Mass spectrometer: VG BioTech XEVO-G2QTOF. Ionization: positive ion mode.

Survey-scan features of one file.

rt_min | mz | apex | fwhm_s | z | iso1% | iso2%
0.83 | 1138.428 | 4.0e2 | 1 | - | - | -
0.83 | 545.741 | 3.3e2 | 1 | - | - | -
0.83 | 517.810 | 4.9e2 | 1 | - | - | -
0.83 | 1052.459 | 4.6e2 | 1 | 1 | 24 | -
0.83 | 796.593 | 4.3e2 | 1 | - | - | -
0.83 | 716.628 | 4.3e2 | 1 | - | - | -
0.83 | 970.494 | 2.9e2 | 1 | - | - | -
0.84 | 802.572 | 5.4e2 | 1 | - | - | -
0.84 | 800.573 | 4.8e2 | 1 | - | - | -
0.84 | 293.850 | 4.2e2 | 1 | - | - | -
0.84 | 1220.394 | 3.1e2 | 1 | - | - | -
0.84 | 548.698 | 7.7e2 | 1 | - | - | -
0.84 | 351.885 | 4.0e2 | 1 | - | - | -
0.84 | 571.760 | 5.9e2 | 1 | - | - | -
0.84 | 550.687 | 4.9e2 | 1 | - | - | -
0.84 | 548.679 | 4.6e2 | 1 | - | - | -
0.84 | 802.592 | 3.2e2 | 1 | - | - | -
0.84 | 211.084 | 6.6e2 | 1 | - | - | -
0.84 | 235.913 | 6.0e2 | 1 | - | - | -
0.84 | 455.977 | 3.5e2 | 1 | - | - | -
0.84 | 390.910 | 4.0e2 | 1 | - | - | -
0.84 | 534.702 | 3.6e2 | 1 | - | - | -
0.84 | 321.873 | 3.1e2 | 1 | - | - | -
0.84 | 532.709 | 3.0e2 | 1 | - | - | -
0.84 | 208.974 | 6.7e2 | 1 | - | - | -
0.84 | 374.909 | 4.6e2 | 1 | - | - | -
0.84 | 282.816 | 4.2e2 | 1 | - | - | -
0.85 | 355.846 | 4.8e2 | 0 | - | - | -
0.85 | 249.929 | 4.3e2 | 1 | - | - | -
0.85 | 470.688 | 3.7e2 | 1 | - | - | -
0.85 | 418.018 | 3.0e2 | 1 | - | - | -
0.85 | 386.738 | 4.9e2 | 0 | - | - | -
0.85 | 286.780 | 3.4e2 | 1 | - | - | -
0.85 | 296.065 | 6.9e2 | 1 | - | - | -
0.85 | 374.902 | 4.5e2 | 1 | - | - | -
0.85 | 261.925 | 4.0e2 | 1 | - | - | -
0.85 | 114.895 | 3.7e2 | 1 | - | - | -
0.85 | 388.724 | 3.7e2 | 1 | - | - | -
0.85 | 209.954 | 3.3e2 | 1 | - | - | -
0.85 | 214.048 | 3.0e2 | 1 | - | - | -
0.85 | 223.971 | 7.9e2 | 1 | 1 | 17 | -
0.85 | 386.726 | 6.4e2 | 0 | - | - | -
0.85 | 209.958 | 5.7e2 | 1 | - | - | -
0.85 | 261.930 | 4.2e2 | 1 | - | - | -
0.85 | 380.059 | 3.8e2 | 1 | - | - | -
0.85 | 167.021 | 4.3e2 | 1 | - | - | -
0.85 | 435.805 | 2.9e2 | 1 | - | - | -
0.86 | 350.774 | 6.1e2 | 1 | - | - | -
0.86 | 486.700 | 6.0e2 | 1 | - | - | -
0.86 | 176.090 | 4.2e2 | 1 | - | - | -
0.86 | 382.083 | 7.3e2 | 1 | - | - | -
0.86 | 620.632 | 6.3e2 | 1 | - | - | -
0.86 | 608.811 | 3.8e2 | 1 | - | - | -
0.86 | 486.709 | 3.0e2 | 1 | - | - | -
0.86 | 106.050 | 7.2e2 | 1 | - | - | -
0.86 | 249.037 | 6.9e2 | 2 | - | - | -
0.86 | 116.033 | 3.7e2 | 1 | - | - | -
0.86 | 434.916 | 3.4e2 | 1 | - | - | -
0.86 | 176.884 | 7.0e2 | 2 | - | - | -
0.86 | 133.062 | 3.0e2 | 2 | - | - | -
0.86 | 310.806 | 6.7e2 | 1 | - | - | -
0.86 | 472.884 | 5.8e2 | 1 | - | - | -
0.87 | 214.057 | 5.5e2 | 2 | - | - | -
0.87 | 300.001 | 3.1e2 | 1 | - | - | -
0.87 | 176.895 | 3.0e2 | 1 | - | - | -
0.87 | 160.098 | 3.0e2 | 2 | - | - | -
0.87 | 472.866 | 4.8e2 | 1 | - | - | -
0.88 | 120.065 | 8.0e2 | 3 | - | - | -
0.88 | 181.072 | 3.2e2 | 1 | - | - | -
0.88 | 113.070 | 3.6e2 | 2 | - | - | -
0.88 | 131.034 | 3.8e2 | 2 | - | - | -
0.88 | 115.086 | 5.5e2 | 2 | - | - | -
0.88 | 479.013 | 4.1e2 | 2 | - | - | -
0.89 | 118.086 | 6.6e2 | 2 | 1 | 10 | -
0.89 | 332.967 | 4.0e2 | 1 | - | - | -
0.89 | 329.003 | 3.2e2 | 1 | - | - | -
0.89 | 160.084 | 3.1e2 | 1 | - | - | -
0.89 | 99.042 | 6.9e2 | 1 | - | - | -
0.89 | 220.031 | 4.9e2 | 3 | - | - | -
0.89 | 134.080 | 4.3e2 | 2 | - | - | -
0.89 | 513.023 | 3.7e2 | 2 | - | - | -
0.89 | 128.042 | 3.1e2 | 3 | - | - | -
0.89 | 99.044 | 6.2e2 | 2 | - | - | -
0.89 | 479.003 | 4.2e2 | 1 | - | - | -
0.89 | 411.920 | 3.0e2 | 1 | - | - | -
0.89 | 221.024 | 6.5e2 | 3 | - | - | -
0.89 | 215.967 | 5.3e2 | 1 | - | - | -
0.90 | 429.933 | 7.0e2 | 4 | - | - | -
0.90 | 243.027 | 6.5e2 | 3 | - | - | -
0.90 | 173.021 | 4.9e2 | 2 | - | - | -
0.90 | 279.051 | 4.3e2 | 1 | - | - | -
0.90 | 287.955 | 3.5e2 | 2 | - | - | -
0.90 | 112.999 | 3.2e2 | 1 | - | - | -
0.90 | 160.095 | 4.6e2 | 1 | - | - | -
0.90 | 166.083 | 3.1e2 | 3 | - | - | -
0.91 | 467.882 | 5.6e2 | 2 | - | - | -
0.91 | 332.963 | 5.9e2 | 1 | - | - | -
0.91 | 323.979 | 3.5e2 | 2 | - | - | -
0.91 | 149.046 | 2.9e2 | 0 | - | - | -
0.91 | 430.947 | 3.8e2 | 2 | 1 | 15 | -
0.91 | 259.908 | 3.2e2 | 0 | - | - | -
0.91 | 323.972 | 2.9e2 | 1 | - | - | -
0.91 | 215.973 | 5.9e2 | 2 | - | - | -
0.91 | 197.962 | 3.9e2 | 1 | - | - | -
0.91 | 295.936 | 3.5e2 | 2 | - | - | -
0.92 | 160.096 | 7.9e2 | 2 | - | - | -
0.92 | 233.983 | 7.5e2 | 2 | - | - | -
0.92 | 411.919 | 4.8e2 | 1 | - | - | -
0.92 | 210.928 | 3.1e2 | 1 | - | - | -
0.92 | 455.117 | 2.9e2 | 2 | - | - | -
0.92 | 233.980 | 6.1e2 | 2 | - | - | -
0.92 | 313.943 | 4.8e2 | 1 | - | - | -
0.92 | 130.966 | 6.7e2 | 2 | - | - | -
0.92 | 128.950 | 5.0e2 | 1 | - | - | -
0.92 | 259.903 | 4.8e2 | 1 | - | - | -
0.92 | 157.052 | 3.2e2 | 1 | - | - | -
0.92 | 114.970 | 3.9e2 | 2 | - | - | -
0.92 | 353.083 | 3.9e2 | 2 | - | - | -
0.92 | 335.974 | 3.4e2 | 1 | - | - | -
0.92 | 166.089 | 3.4e2 | 1 | - | - | -
0.92 | 210.925 | 3.3e2 | 0 | - | - | -
0.92 | 241.888 | 3.1e2 | 0 | - | - | -
0.92 | 247.054 | 4.8e2 | 0 | - | - | -
0.93 | 140.994 | 7.8e2 | 3 | - | - | -
0.93 | 325.115 | 6.4e2 | 1 | - | - | -
0.93 | 494.004 | 3.6e2 | 1 | - | - | -
0.93 | 369.910 | 3.2e2 | 1 | - | - | -
0.93 | 517.006 | 4.8e2 | 1 | - | - | -
0.93 | 323.075 | 4.5e2 | 1 | - | - | -
0.93 | 335.979 | 4.0e2 | 1 | - | - | -
0.93 | 291.046 | 3.3e2 | 1 | - | - | -
0.93 | 129.018 | 4.6e2 | 0 | - | - | -
0.93 | 70.066 | 3.3e2 | 1 | - | - | -
0.93 | 175.061 | 3.2e2 | 1 | - | - | -
0.93 | 189.040 | 6.0e2 | 7 | - | - | -
0.93 | 95.049 | 4.9e2 | 2 | - | - | -
0.93 | 592.997 | 3.5e2 | 2 | - | - | -
0.94 | 306.004 | 6.2e2 | 3 | - | - | -
0.94 | 838.130 | 3.6e2 | 1 | - | - | -
0.94 | 496.012 | 3.4e2 | 1 | - | - | -
0.94 | 410.013 | 3.3e2 | 1 | - | - | -
0.94 | 203.049 | 3.2e2 | 2 | - | - | -
0.94 | 836.120 | 7.5e2 | 1 | - | - | -
0.94 | 99.044 | 6.3e2 | 2 | - | - | -
0.94 | 384.080 | 4.3e2 | 1 | - | - | -
0.94 | 186.075 | 3.4e2 | 2 | - | - | -
0.94 | 343.124 | 7.4e2 | 1 | - | - | -
0.94 | 414.044 | 6.5e2 | 2 | - | - | -
0.94 | 558.093 | 4.8e2 | 1 | - | - | -
0.94 | 128.042 | 4.7e2 | 1 | - | - | -
0.94 | 370.081 | 3.8e2 | 1 | - | - | -
0.94 | 458.189 | 3.6e2 | 1 | - | - | -
0.94 | 185.131 | 3.0e2 | 1 | - | - | -
0.94 | 289.092 | 5.7e2 | 1 | - | - | -
0.94 | 243.026 | 4.4e2 | 2 | - | - | -
0.94 | 494.011 | 5.6e2 | 3 | - | - | -
0.94 | 271.079 | 4.3e2 | 1 | - | - | -
0.94 | 302.136 | 3.6e2 | 3 | - | - | -
0.94 | 523.171 | 3.2e2 | 1 | 1 | 55 | -
0.94 | 491.182 | 3.1e2 | 1 | - | - | -
0.95 | 115.039 | 6.2e2 | 3 | - | - | -
0.95 | 157.012 | 3.8e2 | 3 | - | - | -
0.95 | 271.083 | 3.4e2 | 2 | - | - | -
0.95 | 178.050 | 3.4e2 | 1 | - | - | -
0.95 | 444.175 | 2.9e2 | 2 | - | - | -
0.95 | 263.094 | 6.0e2 | 1 | - | - | -
0.95 | 70.065 | 3.6e2 | 1 | - | - | -
0.95 | 289.087 | 6.2e2 | 1 | - | - | -
0.95 | 143.034 | 3.9e2 | 1 | - | - | -
0.95 | 185.128 | 3.6e2 | 1 | - | - | -
0.95 | 426.158 | 6.8e2 | 1 | - | - | -
0.95 | 541.140 | 6.1e2 | 1 | - | - | -
0.95 | 124.039 | 5.4e2 | 2 | - | - | -
0.95 | 410.018 | 5.0e2 | 1 | - | - | -
0.95 | 664.114 | 5.0e2 | 2 | - | - | -
0.95 | 276.997 | 4.3e2 | 1 | - | - | -
0.95 | 157.015 | 3.1e2 | 2 | - | - | -
0.95 | 441.100 | 7.2e2 | 2 | - | - | -
0.95 | 175.108 | 6.8e2 | 2 | - | - | -
0.95 | 558.086 | 5.0e2 | 1 | 1 | 20 | -
0.95 | 187.108 | 5.0e2 | 2 | - | - | -
0.95 | 150.078 | 5.8e2 | 2 | - | - | -
0.95 | 174.114 | 4.8e2 | 2 | - | - | -
0.95 | 723.206 | 3.7e2 | 1 | - | - | -
0.95 | 397.047 | 3.4e2 | 1 | - | - | -
0.95 | 788.140 | 3.2e2 | 2 | - | - | -
0.95 | 172.098 | 2.9e2 | 3 | - | - | -
0.96 | 577.099 | 3.8e2 | 1 | - | - | -
0.96 | 332.564 | 3.0e2 | 1 | - | - | -
0.96 | 384.078 | 3.9e2 | 1 | - | - | -
0.96 | 345.130 | 7.2e2 | 3 | - | - | -
0.96 | 113.023 | 4.1e2 | 3 | - | - | -
0.96 | 150.979 | 4.0e2 | 2 | - | - | -
0.96 | 174.110 | 2.9e2 | 1 | - | - | -
0.96 | 226.069 | 7.5e2 | 1 | - | - | -
0.96 | 300.048 | 5.8e2 | 4 | - | - | -
0.96 | 739.153 | 4.8e2 | 2 | - | - | -
0.96 | 136.061 | 3.0e2 | 2 | - | - | -
0.96 | 294.007 | 5.6e2 | 1 | - | - | -
0.96 | 723.188 | 4.0e2 | 3 | - | - | -
